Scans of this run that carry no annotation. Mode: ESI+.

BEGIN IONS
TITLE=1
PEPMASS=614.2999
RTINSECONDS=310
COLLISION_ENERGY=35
266.834 22
292.918 57
417.039 48
442.301 38
468.237 75
510.949 14
514.158 49
515.250 24
524.810 100
528.087 68
554.932 19
568.236 90
568.855 27
572.886 47
577.958 24
579.287 81
592.295 19
594.890 52
595.736 52
597.145 98
606.753 58
END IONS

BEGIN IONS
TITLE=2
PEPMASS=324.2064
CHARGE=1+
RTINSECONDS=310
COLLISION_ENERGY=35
212.107 3
213.186 3
268.169 79
269.172 100
284.124 2
297.080 2
307.007 3
END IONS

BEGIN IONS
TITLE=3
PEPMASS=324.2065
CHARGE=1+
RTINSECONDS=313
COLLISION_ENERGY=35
212.185 3
268.181 100
END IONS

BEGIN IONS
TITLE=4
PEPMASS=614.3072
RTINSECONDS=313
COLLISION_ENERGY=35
328.984 31
342.362 20
370.041 40
464.162 13
470.355 16
516.278 34
521.122 13
526.899 47
534.792 21
538.257 19
541.261 37
545.305 41
554.020 27
564.020 15
568.056 64
571.028 18
573.087 34
584.505 33
596.149 62
596.939 100
END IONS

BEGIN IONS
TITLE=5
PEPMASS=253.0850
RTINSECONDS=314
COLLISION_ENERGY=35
127.004 8
128.947 12
151.028 74
152.011 5
175.124 4
189.029 6
191.081 4
193.104 7
195.117 4
197.129 12
207.081 22
208.081 5
211.176 16
212.030 20
217.152 11
224.113 11
225.132 39
234.224 17
235.056 100
236.093 5
238.092 14
239.033 4
END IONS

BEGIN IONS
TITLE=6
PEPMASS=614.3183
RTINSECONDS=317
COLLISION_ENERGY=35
339.350 6
357.230 11
451.946 21
484.722 24
492.511 6
500.063 7
502.021 15
504.357 15
520.048 18
522.528 5
523.664 17
569.504 21
572.319 13
572.942 45
588.967 13
591.322 88
592.692 44
595.727 52
596.557 34
600.847 29
602.361 100
608.711 30
END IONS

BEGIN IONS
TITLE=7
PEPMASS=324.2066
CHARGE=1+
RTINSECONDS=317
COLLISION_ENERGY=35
212.123 3
213.119 3
268.156 76
269.189 100
288.911 1
297.212 1
307.047 4
END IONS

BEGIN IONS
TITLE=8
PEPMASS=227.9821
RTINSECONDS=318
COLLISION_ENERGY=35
83.976 4
109.131 1
180.104 1
182.161 4
185.186 2
186.947 100
200.024 9
204.914 5
210.026 18
213.206 2
END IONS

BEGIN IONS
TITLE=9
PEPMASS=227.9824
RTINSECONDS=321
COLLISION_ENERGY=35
83.921 1
129.968 2
164.100 1
180.157 1
182.052 4
183.066 1
184.178 2
186.946 100
199.084 2
200.067 7
204.878 2
209.145 2
210.106 12
211.044 4
END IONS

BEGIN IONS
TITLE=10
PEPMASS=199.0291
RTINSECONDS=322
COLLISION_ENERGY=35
67.009 4
68.959 15
79.054 6
80.957 11
83.018 24
93.025 11
94.960 16
96.931 25
100.045 10
107.051 16
109.025 4
111.010 16
114.110 8
121.074 15
125.065 5
128.075 6
135.103 6
157.885 100
163.089 10
171.121 6
180.159 6
181.138 16
END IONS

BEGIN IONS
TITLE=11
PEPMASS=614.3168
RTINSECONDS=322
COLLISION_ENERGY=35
207.032 14
325.303 18
330.920 25
358.800 35
408.996 27
496.369 26
510.352 30
539.821 15
554.970 29
572.636 25
577.551 32
583.876 11
586.828 21
590.341 90
595.652 69
596.966 36
597.632 100
604.711 92
605.948 35
END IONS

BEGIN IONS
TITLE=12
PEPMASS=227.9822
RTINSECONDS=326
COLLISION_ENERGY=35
84.031 1
164.060 2
167.893 1
180.054 1
182.004 2
186.944 100
192.181 2
200.147 7
210.027 7
211.159 2
END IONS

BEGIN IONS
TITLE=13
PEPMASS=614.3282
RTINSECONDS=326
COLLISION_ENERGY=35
323.400 25
415.833 100
435.440 9
467.288 20
513.359 5
551.875 10
554.942 41
557.428 37
567.932 44
568.574 17
571.354 15
572.929 5
576.752 8
578.914 13
595.935 57
596.864 50
597.468 11
END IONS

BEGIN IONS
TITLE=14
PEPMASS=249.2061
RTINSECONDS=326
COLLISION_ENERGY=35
97.047 3
100.918 5
114.838 30
116.994 11
133.016 2
134.996 2
159.019 2
161.122 3
172.919 100
175.041 10
178.091 2
189.131 8
191.004 3
192.967 6
203.015 26
204.952 3
207.138 9
208.068 18
208.944 3
221.099 8
231.040 31
232.045 2
END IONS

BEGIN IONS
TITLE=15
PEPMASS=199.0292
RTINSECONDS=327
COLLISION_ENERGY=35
68.983 14
71.000 4
72.073 6
79.058 5
80.973 15
83.004 21
86.058 6
92.949 11
94.942 13
96.983 21
100.081 9
107.080 17
111.022 11
114.033 9
121.019 13
125.050 5
128.131 8
134.993 6
139.085 4
157.960 100
163.030 7
181.071 18
END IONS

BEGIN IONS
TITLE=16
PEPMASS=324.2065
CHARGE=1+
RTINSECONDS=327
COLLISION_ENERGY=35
212.029 4
213.187 2
268.173 74
269.148 100
279.142 1
282.916 1
307.096 4
END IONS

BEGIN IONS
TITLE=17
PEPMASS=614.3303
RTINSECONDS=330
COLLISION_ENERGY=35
329.889 26
361.311 30
475.356 42
498.277 21
512.388 14
536.383 34
549.949 20
553.644 29
555.149 12
567.284 73
569.914 31
572.658 78
575.994 36
582.957 26
584.083 99
590.492 100
596.540 32
597.282 20
602.213 48
604.982 51
605.601 16
606.223 66
END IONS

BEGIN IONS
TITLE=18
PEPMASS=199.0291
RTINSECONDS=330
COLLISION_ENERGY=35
68.981 14
78.931 5
81.019 10
83.018 20
86.075 4
93.041 10
95.068 8
96.982 17
107.047 11
109.073 4
111.087 14
114.087 4
121.073 13
125.088 6
128.153 5
135.092 5
156.121 4
157.958 100
163.046 7
171.008 4
180.108 5
181.107 15
END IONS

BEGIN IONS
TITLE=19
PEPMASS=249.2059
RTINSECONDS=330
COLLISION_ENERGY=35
114.910 36
116.927 10
133.039 3
135.051 2
149.103 2
161.201 2
172.997 100
174.941 13
189.052 5
191.080 4
193.088 8
203.121 20
204.116 7
205.093 4
207.039 10
208.004 10
208.962 1
213.145 5
214.021 2
221.035 11
231.096 47
232.039 2
END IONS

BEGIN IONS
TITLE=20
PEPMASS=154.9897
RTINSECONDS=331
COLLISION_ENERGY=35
113.886 100
137.008 2
END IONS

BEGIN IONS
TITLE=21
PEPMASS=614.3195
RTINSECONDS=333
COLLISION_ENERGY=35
454.810 35
508.041 31
509.783 21
525.967 65
542.039 44
568.094 13
570.072 33
570.718 43
577.996 67
582.177 32
585.139 24
586.547 27
593.491 100
594.635 20
595.588 81
597.143 57
599.736 47
END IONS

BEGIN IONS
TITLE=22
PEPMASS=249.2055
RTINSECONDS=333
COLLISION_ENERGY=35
100.987 6
108.978 1
114.935 31
116.945 11
121.023 2
173.040 100
174.989 15
177.132 2
179.034 2
187.115 1
189.075 3
190.967 4
193.033 8
203.095 19
204.090 3
205.118 4
207.053 5
208.024 10
219.137 2
221.043 14
231.084 37
232.003 2
END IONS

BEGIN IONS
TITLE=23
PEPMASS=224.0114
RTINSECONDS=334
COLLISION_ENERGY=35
153.139 3
163.181 8
165.062 5
166.897 2
177.116 6
178.056 14
180.048 3
181.005 6
182.905 100
187.227 2
188.124 2
191.195 2
195.251 10
196.182 6
200.872 9
203.223 4
205.090 24
206.053 31
207.071 32
208.116 13
209.175 2
212.243 3
END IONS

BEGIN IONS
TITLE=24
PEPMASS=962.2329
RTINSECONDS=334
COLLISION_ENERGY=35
681.449 31
750.270 11
831.560 18
882.476 16
890.091 26
899.516 41
917.970 100
918.638 14
953.378 55
END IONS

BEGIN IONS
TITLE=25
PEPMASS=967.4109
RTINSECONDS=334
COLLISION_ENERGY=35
710.813 13
764.989 10
821.918 60
897.161 64
911.400 16
916.149 39
931.177 16
935.779 100
949.030 15
953.881 74
END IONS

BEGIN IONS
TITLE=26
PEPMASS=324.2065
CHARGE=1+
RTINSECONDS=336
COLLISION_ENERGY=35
212.077 3
268.151 100
END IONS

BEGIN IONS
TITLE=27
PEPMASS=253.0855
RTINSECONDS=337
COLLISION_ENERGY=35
127.005 14
129.065 10
150.957 100
166.998 7
174.899 14
177.070 6
179.032 16
185.083 6
189.118 9
197.056 11
206.177 6
207.138 16
209.140 7
210.265 6
212.047 17
217.064 12
223.044 8
224.179 13
225.154 19
234.035 9
235.133 88
238.108 9
END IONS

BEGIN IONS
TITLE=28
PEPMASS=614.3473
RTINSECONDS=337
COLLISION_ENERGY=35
479.675 20
489.682 21
525.037 11
531.223 17
540.812 18
554.384 14
555.201 10
560.162 10
568.165 57
572.889 11
585.540 31
587.734 48
596.157 100
597.207 44
605.791 54
END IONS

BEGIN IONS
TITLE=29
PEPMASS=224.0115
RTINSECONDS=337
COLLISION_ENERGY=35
112.005 3
138.095 4
152.127 4
152.922 7
162.027 3
164.103 2
165.018 6
167.122 5
178.078 16
179.861 8
181.158 7
182.903 100
191.164 3
194.152 4
195.135 7
195.974 16
203.185 2
205.093 24
206.042 27
207.090 28
208.177 17
209.143 3
END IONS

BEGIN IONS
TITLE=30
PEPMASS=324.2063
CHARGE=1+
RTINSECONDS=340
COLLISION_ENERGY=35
212.115 4
268.161 100
END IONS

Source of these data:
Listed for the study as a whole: Petroselinum crispum, blank sample
MS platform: LTQ-FT (Thermo Fisher Scientific)
Sample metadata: organism: Petroselinum crispum; tissue: root; treatment: cultivation shelf grown; cultivar: Paramount
Title: LC-MS analysis of parsley
